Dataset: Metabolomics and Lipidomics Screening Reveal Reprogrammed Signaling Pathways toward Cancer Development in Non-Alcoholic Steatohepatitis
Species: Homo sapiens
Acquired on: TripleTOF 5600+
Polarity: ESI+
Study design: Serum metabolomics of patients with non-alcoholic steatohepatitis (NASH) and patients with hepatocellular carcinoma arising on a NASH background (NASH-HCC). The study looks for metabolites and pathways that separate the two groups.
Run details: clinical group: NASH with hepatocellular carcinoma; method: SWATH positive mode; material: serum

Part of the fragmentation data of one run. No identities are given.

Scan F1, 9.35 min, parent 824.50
# mass/charge	Abund
805.4208	100
806.4251	49
801.3916	45
807.4300	39
811.5040	24
669.2878	19
821.5138	17
803.3851	15
802.3989	12
814.5022	11

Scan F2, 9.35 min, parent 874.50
# mass/charge	Abund
872.3237	100
872.5460	49
856.3481	45
868.5112	36
857.3506	32
851.4553	29
850.4528	19
869.5153	18
858.3502	16
853.2703	13

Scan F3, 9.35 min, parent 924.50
# mass/charge	Abund
912.5439	100
913.5455	48
917.4899	38
909.3140	24
909.0629	22
908.5684	16
895.5134	16
914.5551	16
908.8081	16
919.5174	14

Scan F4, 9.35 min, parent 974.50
# mass/charge	Abund
956.5704	100
957.5659	75
961.5163	42
958.5671	34
962.5292	29
959.3439	22
963.5396	15
939.5400	15
963.8540	12
969.5955	11

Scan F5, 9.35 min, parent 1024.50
# mass/charge	Abund
1022.4786	100
1014.5032	94
1013.9840	73
1019.6021	65
1014.9935	62
1018.5900	53
1011.9415	45
1015.5090	44
1001.5856	44
1021.5219	42

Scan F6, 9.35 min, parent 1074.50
# mass/charge	Abund
926.3419	100
1055.5403	77
1056.5636	66
1045.4025	63
1056.4000	61
927.3473	60
1062.6180	46
1057.4001	43
740.2811	42
1060.3818	39

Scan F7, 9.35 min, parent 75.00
# mass/charge	Abund
59.0490	100
61.0345	21
53.0016	21
69.0434	18
70.0613	16
51.0222	11
72.0791	6
60.0787	5
73.0639	5
60.0545	4

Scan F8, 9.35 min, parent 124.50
# mass/charge	Abund
118.0859	100
58.0646	64
105.0331	49
59.0493	36
77.0387	31
73.0645	29
59.0719	27
70.0662	21
115.0737	16
72.0455	16

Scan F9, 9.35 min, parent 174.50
# mass/charge	Abund
105.0348	100
162.1128	73
150.0924	69
77.0383	56
149.0225	52
135.0434	41
163.0383	30
73.0655	29
115.0567	28
151.0896	26

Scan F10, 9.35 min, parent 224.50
# mass/charge	Abund
73.0651	100
217.1089	44
207.1620	40
131.1075	37
205.1595	35
149.0235	34
170.0603	23
173.0821	21
155.0720	15
220.1845	14

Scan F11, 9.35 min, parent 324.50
# mass/charge	Abund
301.1202	100
321.1231	93
317.1166	71
317.1951	64
183.0963	52
307.1078	50
133.0869	50
177.1095	45
309.2017	44
256.0965	43

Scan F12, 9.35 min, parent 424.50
# mass/charge	Abund
133.0857	100
89.0588	61
177.1118	58
415.2612	37
414.7626	24
406.2499	23
221.1398	22
409.1882	20
295.1070	17
419.2620	16

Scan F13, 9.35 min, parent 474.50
# mass/charge	Abund
445.1188	100
133.0842	91
341.0174	86
463.0849	85
456.7700	64
446.1240	64
429.0891	64
89.0584	60
287.0552	48
465.2814	46

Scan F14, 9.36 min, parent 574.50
# mass/charge	Abund
569.2946	100
553.3134	37
570.2941	36
133.0843	34
567.3193	26
571.2872	22
545.3178	19
564.3568	18
567.2726	18
89.0589	17

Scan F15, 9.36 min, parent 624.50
# mass/charge	Abund
166.0850	100
620.2523	64
619.7510	58
120.0794	56
620.7546	31
133.0847	30
611.2386	30
606.3705	27
611.3583	24
177.1085	23

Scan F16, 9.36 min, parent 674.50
# mass/charge	Abund
177.0885	100
672.4085	44
650.8992	43
324.1583	42
120.0815	39
650.3961	39
654.7626	39
133.0868	33
654.2648	32
642.3861	30

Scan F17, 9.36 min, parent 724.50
# mass/charge	Abund
699.2830	100
177.0876	78
699.7827	67
718.2591	51
698.7885	45
710.2709	43
700.2839	38
324.1564	37
721.2679	35
718.7618	33

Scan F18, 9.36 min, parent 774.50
# mass/charge	Abund
761.3909	100
757.3538	85
759.2159	63
758.7208	49
769.4708	38
764.3568	37
762.4271	35
767.4659	35
752.8104	32
770.2260	31

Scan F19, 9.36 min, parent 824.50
# mass/charge	Abund
805.4127	100
806.4186	40
801.3792	34
807.4299	28
811.4881	24
802.3852	23
669.2927	18
816.3400	14
821.2642	13
816.7247	12

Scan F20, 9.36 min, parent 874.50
# mass/charge	Abund
872.3256	100
872.5487	44
856.3452	43
857.3465	35
868.5161	32
851.4612	28
850.4462	23
869.5185	17
852.4598	13
853.5314	11

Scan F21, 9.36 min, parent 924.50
# mass/charge	Abund
912.5475	100
913.5358	59
917.4975	31
914.5463	27
908.8192	25
918.5112	25
909.3079	23
909.0582	21
895.5186	21
909.5644	20

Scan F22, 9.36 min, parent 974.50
# mass/charge	Abund
956.5612	100
957.5608	68
961.5104	46
958.5596	34
971.3625	20
939.5558	19
953.5480	14
959.3708	13
963.5346	12
962.5604	12

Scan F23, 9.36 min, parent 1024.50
# mass/charge	Abund
1021.5301	100
1022.4619	95
1014.5026	84
1005.5487	79
1013.9910	73
1001.6030	70
1015.3981	60
1021.3170	59
1015.5192	57
1014.9890	56

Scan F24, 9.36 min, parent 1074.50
# mass/charge	Abund
926.3528	100
1055.5397	72
927.3420	60
1056.3837	50
1057.3717	48
1060.4019	41
1051.4994	39
740.2869	39
1046.4381	37
1067.5691	37

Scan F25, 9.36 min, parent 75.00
# mass/charge	Abund
59.0491	100
61.0377	25
69.0425	17
52.9998	13
55.0524	12
60.0462	11
73.0619	10
58.0628	9
72.0451	8
70.0612	7

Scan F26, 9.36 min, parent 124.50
# mass/charge	Abund
118.0871	100
58.0659	77
77.0397	56
105.0345	43
59.0497	39
73.0638	30
91.0574	29
65.0390	23
121.0293	21
59.0729	20

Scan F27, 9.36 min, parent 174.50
# mass/charge	Abund
105.0335	100
162.1135	97
150.0915	76
149.0235	61
77.0392	59
73.0646	50
135.1071	39
163.0439	38
135.0462	38
151.0928	31

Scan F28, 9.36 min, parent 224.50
# mass/charge	Abund
73.0636	100
207.1595	37
205.1574	35
217.1048	34
131.1051	33
149.0226	30
170.0594	16
173.0805	14
165.0556	12
59.0479	12

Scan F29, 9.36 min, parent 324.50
# mass/charge	Abund
301.1444	100
295.2131	43
317.1978	41
133.0845	34
309.1249	32
303.1251	31
319.1395	29
316.1826	29
315.0909	28
311.1245	27

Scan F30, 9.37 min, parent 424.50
# mass/charge	Abund
133.0869	100
89.0595	92
177.1133	33
415.2506	24
404.2262	24
299.1419	22
409.1955	19
406.2508	19
419.1729	19
87.0438	19
